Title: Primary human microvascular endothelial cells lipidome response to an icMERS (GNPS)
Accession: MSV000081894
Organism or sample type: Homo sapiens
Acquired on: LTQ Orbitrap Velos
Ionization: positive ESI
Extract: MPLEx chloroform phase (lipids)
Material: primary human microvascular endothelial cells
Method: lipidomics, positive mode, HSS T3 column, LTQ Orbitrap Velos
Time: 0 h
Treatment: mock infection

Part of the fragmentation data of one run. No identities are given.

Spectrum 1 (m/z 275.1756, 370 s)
    (125.159 41)
    (137.173 52)
    (149.133 145)
    (151.025 43)
    (153.072 190)
    (169.116 65)
    (175.161 46)
    (189.189 40)
    (191.225 50)
    (201.121 48)
    (202.893 47)
    (205.195 55)
    (215.074 187)
    (217.156 101)
    (219.120 999)
    (229.123 192)
    (231.177 66)
    (233.128 111)
    (239.247 48)
    (247.279 149)
    (257.111 786)
    (258.183 160)

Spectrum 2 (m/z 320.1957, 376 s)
    (99.116 97)
    (113.051 103)
    (115.113 61)
    (125.163 55)
    (149.194 66)
    (154.054 69)
    (195.168 76)
    (215.159 85)
    (222.184 53)
    (236.172 87)
    (237.134 448)
    (246.157 205)
    (249.218 125)
    (250.303 78)
    (257.263 64)
    (262.284 53)
    (274.242 197)
    (275.180 123)
    (284.276 59)
    (285.232 195)
    (302.279 999)
    (303.169 617)

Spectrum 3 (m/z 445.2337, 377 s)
    (123.042 811)
    (137.057 471)
    (139.073 315)
    (179.105 347)
    (181.084 772)
    (183.063 349)
    (195.100 574)
    (197.079 358)
    (197.115 498)
    (221.150 218)
    (237.146 172)
    (239.126 488)
    (253.141 318)
    (255.120 999)
    (255.158 576)
    (269.135 173)
    (297.169 207)
    (313.199 761)
    (327.213 202)
    (329.157 566)
    (371.239 538)
    (385.257 514)

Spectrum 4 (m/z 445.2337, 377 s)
    (123.114 180)
    (136.993 207)
    (195.106 372)
    (197.111 215)
    (237.169 177)
    (239.130 247)
    (253.144 298)
    (255.170 883)
    (269.272 303)
    (297.228 228)
    (313.192 724)
    (327.337 185)
    (329.265 807)
    (341.140 174)
    (371.291 979)
    (385.292 999)
    (387.361 409)
    (413.328 296)
    (415.289 302)
    (427.157 812)
    (428.241 390)
    (429.189 519)

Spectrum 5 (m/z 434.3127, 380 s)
    (97.125 44)
    (115.123 44)
    (123.145 56)
    (147.100 48)
    (151.165 51)
    (288.350 40)
    (333.320 49)
    (335.006 63)
    (341.308 58)
    (350.373 100)
    (353.260 43)
    (357.233 36)
    (371.291 91)
    (374.428 67)
    (376.333 999)
    (388.353 95)
    (389.329 373)
    (392.418 48)
    (399.256 147)
    (416.351 296)
    (417.386 251)
    (425.515 35)

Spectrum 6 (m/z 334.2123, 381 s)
    (97.075 91)
    (99.093 30)
    (101.061 67)
    (113.143 56)
    (157.166 29)
    (167.172 28)
    (169.118 31)
    (171.153 39)
    (250.135 263)
    (251.229 247)
    (260.108 128)
    (264.200 28)
    (276.232 29)
    (280.198 38)
    (288.262 45)
    (292.306 49)
    (293.272 33)
    (298.269 28)
    (299.210 46)
    (306.285 52)
    (316.213 999)
    (317.196 112)

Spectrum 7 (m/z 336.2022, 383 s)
    (123.082 73)
    (149.154 42)
    (179.198 53)
    (195.128 67)
    (209.226 50)
    (221.201 65)
    (235.134 59)
    (237.198 39)
    (249.187 51)
    (253.246 52)
    (263.116 54)
    (267.147 41)
    (277.192 129)
    (279.175 226)
    (291.270 79)
    (292.322 162)
    (295.150 35)
    (301.258 159)
    (305.151 36)
    (309.159 44)
    (319.190 999)
    (320.190 449)

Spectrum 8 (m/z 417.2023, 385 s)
    (119.112 99)
    (139.163 147)
    (195.105 95)
    (253.155 170)
    (282.227 184)
    (296.280 292)
    (315.189 169)
    (325.380 139)
    (332.333 211)
    (343.237 295)
    (359.344 240)
    (360.212 109)
    (371.349 248)
    (372.208 871)
    (381.259 225)
    (382.445 333)
    (383.263 125)
    (385.474 226)
    (389.442 138)
    (398.397 300)
    (399.414 999)
    (400.333 553)

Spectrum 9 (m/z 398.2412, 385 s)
    (165.076 100)
    (195.121 170)
    (210.178 138)
    (211.246 83)
    (255.128 88)
    (263.794 85)
    (283.287 271)
    (297.234 152)
    (317.271 91)
    (321.270 205)
    (327.336 165)
    (335.138 309)
    (339.786 113)
    (340.420 104)
    (351.283 133)
    (353.327 247)
    (363.307 250)
    (365.413 178)
    (379.292 134)
    (380.265 838)
    (381.234 999)
    (389.830 144)

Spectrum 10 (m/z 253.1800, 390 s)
    (109.101 57)
    (113.060 57)
    (123.081 62)
    (125.096 64)
    (135.081 45)
    (137.096 65)
    (149.060 107)
    (149.133 68)
    (164.083 128)
    (175.149 63)
    (177.128 72)
    (193.122 48)
    (193.159 101)
    (195.101 53)
    (195.138 66)
    (197.080 49)
    (207.175 49)
    (217.159 202)
    (221.117 84)
    (235.133 64)
    (235.170 271)
    (253.178 999)

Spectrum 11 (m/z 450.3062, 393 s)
    (97.064 37)
    (113.059 41)
    (123.079 47)
    (140.143 73)
    (282.145 103)
    (308.197 247)
    (312.742 38)
    (338.027 65)
    (374.246 112)
    (376.260 491)
    (377.263 999)
    (392.255 117)
    (444.998 38)

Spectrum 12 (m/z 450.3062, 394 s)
    (99.112 61)
    (123.061 117)
    (157.148 62)
    (348.199 53)
    (363.270 57)
    (366.183 125)
    (369.330 65)
    (374.233 65)
    (376.246 601)
    (377.233 999)
    (378.201 54)
    (387.208 179)
    (390.274 70)
    (392.236 848)
    (393.105 432)
    (394.087 835)
    (404.292 60)
    (405.325 118)
    (415.320 97)
    (431.237 56)
    (432.287 400)
    (433.250 857)

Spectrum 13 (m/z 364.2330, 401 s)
    (140.143 56)
    (209.152 36)
    (224.187 24)
    (280.165 75)
    (292.202 27)
    (305.208 34)
    (308.198 60)
    (346.249 999)

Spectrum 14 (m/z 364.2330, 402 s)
    (169.136 21)
    (224.257 27)
    (280.133 54)
    (292.227 62)
    (305.262 21)
    (306.365 55)
    (308.231 60)
    (318.367 27)
    (319.256 39)
    (329.345 38)
    (346.288 999)
    (347.327 132)

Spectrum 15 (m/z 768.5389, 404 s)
    (292.196 166)
    (293.326 66)
    (302.196 28)
    (367.346 31)
    (374.345 38)
    (375.298 34)
    (376.292 503)
    (377.389 113)
    (392.454 681)
    (393.385 999)
    (413.307 30)
    (458.441 31)
    (524.359 38)
    (631.180 34)
    (645.467 36)
    (650.289 69)
    (690.792 30)
    (709.632 72)
    (733.487 46)
    (736.363 81)
    (750.497 96)
    (751.611 480)

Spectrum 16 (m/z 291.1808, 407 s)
    (123.160 65)
    (149.063 134)
    (151.101 48)
    (179.022 253)
    (189.194 39)
    (203.171 36)
    (207.172 60)
    (209.147 85)
    (215.206 38)
    (217.164 39)
    (218.145 33)
    (221.148 192)
    (229.237 34)
    (231.107 96)
    (233.046 112)
    (235.109 999)
    (245.174 89)
    (249.213 46)
    (255.166 89)
    (263.142 59)
    (273.196 710)
    (274.269 105)

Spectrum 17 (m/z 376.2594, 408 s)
    (209.136 135)
    (210.207 46)
    (292.273 97)
    (293.228 999)
    (294.266 99)
    (302.210 466)
    (302.973 63)
    (358.385 715)
    (359.309 157)

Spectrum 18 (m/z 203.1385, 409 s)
    (74.096 999)
    (81.118 29)
    (95.125 27)
    (109.137 46)
    (123.123 52)
    (133.156 77)
    (135.134 33)
    (145.137 42)
    (147.163 28)
    (155.121 620)
    (157.110 61)
    (159.157 21)
    (161.158 295)
    (170.105 112)
    (175.072 233)
    (185.173 229)

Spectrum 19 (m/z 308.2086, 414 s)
    (109.135 61)
    (115.026 76)
    (123.146 76)
    (183.155 52)
    (193.094 59)
    (195.215 99)
    (207.094 83)
    (208.159 72)
    (209.150 46)
    (221.098 685)
    (225.194 62)
    (231.222 47)
    (235.198 88)
    (239.219 46)
    (249.217 108)
    (251.075 167)
    (253.110 946)
    (263.138 143)
    (273.242 128)
    (277.082 526)
    (281.298 56)
    (291.180 999)

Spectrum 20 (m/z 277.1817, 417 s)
    (123.133 26)
    (137.075 69)
    (149.073 96)
    (155.100 205)
    (161.145 23)
    (163.156 27)
    (165.131 63)
    (177.065 21)
    (181.173 24)
    (193.095 49)
    (203.044 93)
    (205.098 75)
    (215.156 31)
    (217.230 61)
    (219.153 91)
    (221.100 999)
    (231.236 66)
    (235.175 36)
    (241.209 31)
    (249.164 83)
    (259.138 941)

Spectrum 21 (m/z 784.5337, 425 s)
    (199.175 176)
    (208.053 113)
    (348.664 125)
    (393.308 286)
    (398.338 134)
    (407.457 223)
    (408.473 294)
    (409.304 999)
    (577.529 149)
    (599.485 297)
    (606.758 115)
    (686.638 167)
    (698.104 218)
    (703.544 106)
    (731.535 136)
    (749.567 273)
    (753.884 121)
    (754.928 443)
    (756.903 107)
    (766.680 276)
    (767.621 665)
    (768.778 187)

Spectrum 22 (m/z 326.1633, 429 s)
    (140.184 55)
    (154.094 46)
    (181.934 60)
    (207.215 66)
    (228.128 95)
    (243.080 124)
    (252.245 114)
    (263.271 59)
    (266.217 49)
    (267.254 105)
    (268.255 122)
    (270.219 53)
    (280.214 155)
    (281.242 138)
    (284.230 63)
    (290.336 86)
    (291.248 65)
    (293.255 74)
    (294.182 110)
    (308.295 999)
    (309.212 473)
    (311.246 73)

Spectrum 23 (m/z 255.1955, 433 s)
    (95.085 76)
    (109.101 157)
    (121.101 82)
    (123.117 123)
    (137.096 71)
    (151.148 72)
    (154.086 66)
    (163.149 80)
    (167.107 69)
    (177.164 101)
    (181.085 75)
    (191.180 240)
    (195.066 196)
    (195.138 547)
    (201.164 64)
    (209.191 371)
    (219.175 279)
    (223.097 293)
    (227.092 306)
    (237.149 91)
    (237.185 999)
    (255.192 839)

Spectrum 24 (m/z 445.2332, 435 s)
    (137.088 114)
    (195.130 108)
    (227.237 150)
    (239.266 132)
    (255.088 164)
    (297.235 167)
    (311.389 139)
    (313.298 160)
    (341.207 211)
    (369.306 242)
    (371.192 340)
    (377.287 168)
    (382.277 254)
    (385.273 143)
    (387.103 423)
    (398.112 123)
    (409.301 124)
    (410.389 136)
    (415.307 132)
    (427.362 999)
    (428.469 415)
    (429.128 503)

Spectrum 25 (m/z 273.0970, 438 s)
    (115.151 21)
    (149.035 35)
    (151.110 48)
    (171.148 32)
    (189.198 27)
    (203.099 143)
    (213.060 999)
    (215.165 36)
    (217.142 79)
    (227.219 49)
    (229.212 47)
    (231.254 49)
    (245.202 54)
    (255.185 266)
    (256.292 45)

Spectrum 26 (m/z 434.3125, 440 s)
    (155.157 38)
    (173.160 35)
    (248.082 27)
    (269.287 33)
    (292.283 47)
    (323.360 29)
    (332.255 41)
    (334.989 29)
    (350.370 41)
    (353.275 49)
    (370.248 46)
    (371.251 77)
    (376.286 999)
    (383.364 34)
    (388.219 191)
    (389.181 583)
    (392.370 83)
    (399.333 169)
    (402.377 34)
    (415.257 45)
    (416.310 312)
    (417.330 125)

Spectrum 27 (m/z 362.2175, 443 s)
    (99.044 48)
    (113.061 36)
    (115.076 42)
    (123.081 40)
    (149.060 46)
    (209.129 136)
    (247.167 684)
    (248.171 210)
    (249.182 37)
    (273.078 45)
    (278.064 242)
    (278.187 105)
    (279.047 133)
    (279.171 216)
    (288.047 48)
    (288.171 266)
    (291.193 105)
    (292.202 999)
    (293.188 57)
    (306.182 139)
    (320.195 49)
    (344.234 562)

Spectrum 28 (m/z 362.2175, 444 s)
    (95.069 71)
    (97.049 172)
    (99.023 215)
    (101.114 105)
    (111.112 125)
    (113.093 164)
    (115.081 61)
    (123.161 144)
    (157.119 93)
    (169.201 57)
    (227.239 58)
    (247.312 126)
    (248.212 128)
    (278.140 56)
    (291.211 97)
    (292.280 139)
    (302.248 95)
    (306.227 77)
    (315.297 70)
    (320.301 56)
    (344.266 613)
    (345.188 999)

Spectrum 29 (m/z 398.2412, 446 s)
    (195.036 68)
    (205.159 74)
    (221.151 74)
    (225.101 63)
    (283.170 635)
    (284.174 189)
    (324.248 86)
    (326.137 69)
    (327.282 231)
    (328.306 94)
    (335.289 94)
    (337.291 127)
    (338.295 176)
    (342.385 67)
    (351.333 85)
    (352.287 86)
    (353.340 205)
    (363.325 303)
    (366.336 108)
    (380.306 999)
    (381.353 646)
    (389.845 114)

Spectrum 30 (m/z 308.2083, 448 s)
    (207.092 999)
    (224.141 422)
    (225.133 121)
    (234.117 36)
    (250.283 36)
    (252.157 58)
    (262.312 25)
    (272.272 36)
    (273.247 39)
    (280.270 36)
    (290.205 439)
    (291.256 396)
